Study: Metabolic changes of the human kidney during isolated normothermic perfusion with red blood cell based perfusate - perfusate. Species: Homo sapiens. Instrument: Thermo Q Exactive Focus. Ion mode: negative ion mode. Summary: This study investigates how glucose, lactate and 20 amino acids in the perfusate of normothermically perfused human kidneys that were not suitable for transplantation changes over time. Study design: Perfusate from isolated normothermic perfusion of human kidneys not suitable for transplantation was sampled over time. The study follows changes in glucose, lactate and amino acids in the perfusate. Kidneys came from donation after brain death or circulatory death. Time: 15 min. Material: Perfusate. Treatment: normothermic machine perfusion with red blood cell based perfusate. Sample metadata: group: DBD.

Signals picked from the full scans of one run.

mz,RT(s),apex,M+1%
76.970,887,5.1e4,-
175.020,888,1.6e5,-
115.007,889,2.2e5,-
174.908,890,3.4e4,-
175.017,890,1.9e5,-
96.977,890,7.4e4,-
119.069,890,5.6e4,-
92.034,891,2.9e5,-
76.970,891,6.0e4,-
174.899,892,5.2e4,-
175.006,892,3.7e4,-
78.958,892,2.0e5,-
583.974,893,5.1e4,-
95.980,894,1.3e5,-
125.900,894,3.7e4,-
76.970,895,5.8e4,-
115.007,895,2.2e5,-
174.892,895,1.2e5,-
78.958,895,1.8e5,-
111.009,896,5.8e4,-
96.977,897,7.7e4,-
78.958,897,1.9e5,-
76.970,897,5.6e4,-
174.895,899,2.0e5,-
78.958,901,1.9e5,-
76.970,903,5.1e4,-
174.907,903,4.7e4,-
174.899,904,5.3e4,-
76.970,905,5.7e4,-
175.020,905,1.6e5,-
88.988,906,1.5e5,-
174.893,908,1.5e5,-
125.900,910,3.5e4,-
78.958,910,1.8e5,-
103.040,911,1.8e5,-
111.009,912,5.7e4,-
358.906,913,5.2e4,-
78.958,914,1.8e5,-
125.900,915,3.6e4,-
78.958,915,1.9e5,-
124.040,916,6.5e4,-
136.991,917,6.6e4,-
125.900,918,3.4e4,-
78.958,919,1.8e5,-
76.970,920,5.9e4,-
125.900,920,3.3e4,-
78.958,922,1.7e5,-
125.900,923,3.7e4,-
140.986,925,7.5e4,-
76.970,925,6.4e4,-
90.028,925,6.0e4,-
159.078,926,3.3e4,-
78.958,926,1.8e5,-
175.016,927,1.3e5,-
175.005,927,3.7e4,-
90.028,928,5.5e4,-
78.958,929,1.8e5,-
175.019,929,1.8e5,-
175.021,929,9.0e4,-
88.040,930,5.1e4,-
78.958,932,2.0e5,-
221.066,933,3.9e4,-
119.070,933,5.1e4,-
125.900,934,3.4e4,-
115.007,936,2.2e5,-
196.903,936,3.3e4,-
175.006,936,3.5e4,-
174.907,936,3.3e4,-
78.958,938,1.7e5,-
111.009,939,5.9e4,-
196.903,939,3.5e4,-
78.958,939,2.0e5,-
76.970,940,6.5e4,-
119.069,940,5.4e4,-
105.019,941,1.3e5,-
136.991,942,6.1e4,-
175.018,942,1.7e5,-
130.060,944,3.1e4,-
130.060,945,3.3e4,-
78.959,948,1.5e5,-
196.903,949,4.0e4,-
175.020,949,1.5e5,-
174.894,950,1.7e5,-
115.007,950,2.2e5,-
125.900,950,3.6e4,-
76.970,953,6.6e4,-
174.893,955,1.4e5,-
78.958,955,1.6e5,-
173.104,957,2.3e5,-
78.958,958,1.7e5,-
183.130,958,1.7e5,-
76.970,959,6.3e4,-
140.120,959,5.9e4,-
95.980,960,1.5e5,-
174.892,960,1.2e5,-
96.977,960,8.7e4,-
174.899,960,4.4e4,-
131.082,961,1.4e5,6
78.958,962,1.8e5,-
175.019,963,1.5e5,-
78.959,964,1.3e5,-
119.070,965,5.7e4,-
174.899,966,4.6e4,-
125.900,966,3.2e4,-
174.893,969,1.5e5,-
175.017,969,1.4e5,-
76.970,969,5.1e4,-
119.069,969,5.6e4,-
174.899,969,4.0e4,-
118.999,970,4.9e4,-
272.888,970,1.3e5,-
78.958,970,1.7e5,-
131.071,970,6.1e4,-
175.019,971,1.6e5,-
124.040,971,7.3e4,-
76.970,971,6.7e4,-
96.977,971,9.1e4,-
78.958,971,1.0e5,-
119.070,974,4.3e4,-
76.970,975,6.2e4,-
78.958,976,1.5e5,-
175.005,977,3.4e4,-
174.899,978,4.4e4,-
175.017,978,1.5e5,-
174.893,978,1.3e5,-
119.069,978,5.2e4,-
118.999,978,4.6e4,-
76.970,979,6.4e4,-
136.991,979,5.9e4,-
78.958,980,1.5e5,-
125.900,982,3.4e4,-
174.895,982,1.6e5,-
78.958,982,1.6e5,-
119.000,982,5.4e4,-
174.891,983,6.1e4,-
136.991,984,6.0e4,-
174.892,987,9.0e4,-
118.999,987,3.4e4,-
119.069,987,5.3e4,-
175.019,987,1.5e5,-
76.970,989,6.1e4,-
130.060,989,3.4e4,-
78.958,990,1.6e5,-
96.977,992,8.7e4,-
125.900,993,3.2e4,-
175.019,994,1.5e5,-
174.893,995,1.5e5,-
76.970,995,5.5e4,-
105.019,996,1.4e5,-
78.959,997,9.5e4,-
78.958,999,1.5e5,-
175.020,999,1.3e5,-
119.070,999,4.5e4,-
78.958,1001,1.4e5,-
96.977,1001,8.9e4,-
76.970,1002,7.0e4,-
119.000,1002,5.1e4,-
174.894,1003,1.5e5,-
111.009,1003,6.5e4,-
175.020,1004,1.4e5,-
119.071,1004,4.9e4,-
78.958,1004,1.5e5,-
76.970,1005,6.1e4,-
76.970,1007,7.2e4,-
118.999,1007,4.8e4,-
115.007,1008,1.9e5,-
119.069,1008,5.4e4,-
161.072,1009,3.6e4,-
119.000,1010,5.1e4,-
78.958,1011,1.4e5,-
181.071,1012,3.1e4,-
119.069,1012,5.5e4,-
78.958,1014,1.4e5,-
174.896,1014,9.6e4,-
136.991,1014,6.4e4,-
374.865,1014,3.5e4,-
175.018,1015,1.5e5,-
174.893,1017,1.2e5,-
78.959,1017,1.0e5,-
125.900,1017,3.4e4,-
101.024,1019,1.3e5,-
78.958,1019,6.5e4,-
175.021,1019,4.2e4,-
96.977,1020,9.3e4,-
76.970,1020,6.2e4,-
78.959,1021,1.1e5,-
90.028,1021,6.1e4,-
78.958,1022,1.6e5,-
174.897,1022,6.1e4,-
175.021,1023,7.1e4,-
174.894,1026,1.5e5,-
118.999,1026,5.4e4,-
119.071,1027,3.9e4,-
151.061,1028,5.4e4,-
119.000,1028,5.1e4,-
76.970,1028,7.0e4,-
175.019,1028,1.4e5,-
78.958,1029,1.4e5,-
136.991,1029,6.2e4,-
125.900,1029,3.2e4,-
175.018,1030,1.5e5,-
119.001,1032,5.3e4,-
78.958,1033,1.5e5,-
174.895,1033,1.4e5,-
76.970,1033,5.8e4,-
174.892,1034,6.7e4,-
119.070,1034,5.4e4,-
115.007,1035,2.0e5,-
105.019,1035,1.3e5,-
115.040,1036,1.4e5,-
175.019,1036,1.4e5,-
151.040,1037,4.1e4,-
228.009,1038,3.2e4,-
78.959,1038,1.1e5,-
175.015,1038,4.5e4,-
125.900,1039,3.5e4,-
76.970,1039,6.5e4,-
90.028,1039,4.9e4,-
117.056,1040,3.7e4,-
78.958,1041,1.6e5,-
88.040,1042,5.0e4,-
119.070,1044,5.4e4,-
118.999,1044,4.2e4,-
174.895,1045,1.4e5,-
119.000,1047,5.2e4,-
174.892,1048,1.1e5,-
175.018,1050,1.4e5,-
119.070,1051,4.9e4,-
78.958,1052,1.5e5,-
119.069,1052,5.6e4,-
236.971,1053,4.0e4,-
174.892,1054,9.9e4,-
118.999,1054,4.3e4,-
175.019,1055,1.4e5,-
143.071,1055,7.3e4,-
120.035,1055,1.7e5,-
183.004,1056,3.2e4,-
119.070,1058,4.3e4,-
119.000,1058,5.1e4,-
174.894,1060,1.3e5,-
76.970,1060,5.8e4,-
175.017,1060,1.4e5,-
78.958,1062,1.5e5,-
175.019,1063,1.3e5,-
174.896,1064,1.3e5,-
119.000,1064,5.2e4,-
125.900,1066,3.3e4,-
78.958,1067,1.4e5,-
175.018,1068,1.3e5,-
119.069,1068,5.5e4,-
138.019,1069,7.5e4,-
173.072,1069,7.0e4,-
175.013,1070,3.1e4,-
174.892,1070,1.0e5,-
119.069,1071,5.3e4,-
78.958,1072,1.3e5,-
174.895,1072,1.3e5,-
76.970,1072,6.6e4,-
119.000,1072,5.8e4,-
122.033,1073,4.1e4,-
105.019,1074,1.5e5,-
159.077,1074,3.3e4,-
175.017,1074,1.2e5,-
175.020,1075,1.1e5,-
119.070,1076,5.2e4,-
78.959,1077,1.4e5,-
174.895,1077,1.3e5,-
119.069,1078,5.7e4,-
174.892,1079,6.7e4,-
78.958,1080,1.4e5,-
119.001,1080,5.2e4,-
452.843,1080,3.1e4,-
119.070,1081,5.6e4,-
174.893,1082,1.0e5,-
174.899,1082,4.1e4,-
175.017,1082,1.3e5,-
175.020,1084,1.1e5,-
119.070,1084,4.8e4,-
174.895,1085,1.3e5,-
174.893,1087,1.0e5,-
76.970,1087,6.1e4,-
174.899,1088,4.0e4,-
96.977,1088,9.6e4,-
78.959,1089,8.8e4,-
78.958,1090,1.5e5,-
76.970,1090,6.1e4,-
119.001,1092,5.6e4,-
250.145,1092,5.5e4,-
175.015,1093,6.4e4,-
175.018,1095,1.2e5,-
174.893,1096,1.0e5,-
78.958,1097,1.2e5,-
228.004,1097,9.6e4,-
119.069,1097,5.5e4,-
125.900,1098,3.3e4,-
276.887,1100,5.2e4,-
78.959,1100,8.9e4,-
76.970,1100,6.6e4,-
360.958,1102,8.2e4,-
175.020,1102,9.6e4,-
119.070,1102,4.9e4,-
174.895,1103,1.1e5,-
140.986,1104,9.9e4,-
245.015,1104,1.1e5,-
90.028,1105,5.7e4,-
434.833,1106,3.9e4,-
180.900,1107,1.1e5,-
119.000,1107,5.2e4,-
129.056,1109,2.2e5,-
76.970,1109,7.0e4,-
119.070,1110,5.1e4,-
256.871,1111,6.7e4,-
412.826,1111,4.3e4,-
335.848,1113,4.1e4,-
174.893,1113,9.1e4,-
430.836,1114,6.8e4,-
96.977,1114,1.1e5,-
324.937,1114,5.9e4,-
76.970,1116,7.5e4,-
140.986,1117,1.0e5,-
156.012,1117,6.5e4,-
202.035,1117,4.2e4,-
96.977,1117,1.0e5,-
175.020,1118,7.4e4,-
349.098,1119,7.8e4,-
342.947,1119,4.3e4,-
76.970,1119,7.9e4,-
334.848,1120,2.3e5,-
162.982,1120,7.6e4,-
122.025,1120,3.9e4,-
136.991,1121,7.0e4,-
156.998,1121,2.8e5,-
266.908,1121,3.4e4,-
157.005,1122,1.1e5,-
331.910,1122,7.3e4,-
254.931,1122,6.8e4,-
353.859,1122,6.0e4,-
118.999,1122,5.2e4,-
78.959,1123,6.1e4,-
125.900,1123,3.2e4,-
276.879,1124,9.9e4,-
96.977,1124,1.1e5,-
190.035,1125,3.9e4,-
76.970,1125,7.2e4,-
294.993,1126,1.0e5,-
408.888,1126,1.0e5,17
368.944,1126,7.0e4,-
428.911,1126,4.1e4,-
168.980,1127,1.5e5,-
196.895,1127,1.0e5,-
96.960,1127,8.0e4,-
298.895,1128,3.7e4,-
294.890,1128,1.4e5,-
235.922,1128,1.0e5,-
265.147,1128,8.2e4,-
390.878,1128,6.6e4,-
158.952,1129,4.1e4,-
76.970,1130,1.1e5,-
288.082,1131,6.4e4,-
175.019,1131,6.0e4,-
314.897,1132,3.5e4,-
372.970,1132,3.9e4,-
119.070,1133,5.0e4,-
76.970,1133,8.4e4,-
171.102,1134,1.2e5,-
184.994,1134,1.1e5,13
119.001,1134,5.4e4,-
125.900,1134,3.2e4,-
288.949,1134,3.6e4,-
348.103,1134,1.3e5,-
350.860,1134,4.9e4,-
236.920,1135,9.0e4,-
372.867,1135,4.4e4,-
167.983,1136,2.1e5,-
332.084,1136,1.5e5,-
253.933,1136,9.6e4,-
388.893,1136,5.4e4,37
356.907,1136,5.0e4,-
213.963,1139,4.7e4,-
95.980,1139,2.0e5,-
78.959,1139,6.1e4,-
313.900,1139,4.3e4,33
125.900,1139,3.5e4,-
119.070,1140,5.3e4,-
175.019,1140,4.8e4,-
78.958,1141,6.1e4,-
112.955,1141,4.1e4,-
125.900,1142,4.3e4,-
343.994,1142,2.0e5,-
167.987,1142,4.7e4,-
254.938,1142,4.3e4,-
174.893,1142,4.3e4,-
96.977,1143,1.3e5,-
125.900,1144,3.8e4,-
76.970,1144,1.0e5,-
118.999,1144,4.8e4,-
174.899,1144,4.2e4,-
110.975,1145,3.2e4,-
119.000,1146,4.7e4,-
174.894,1146,3.8e4,-
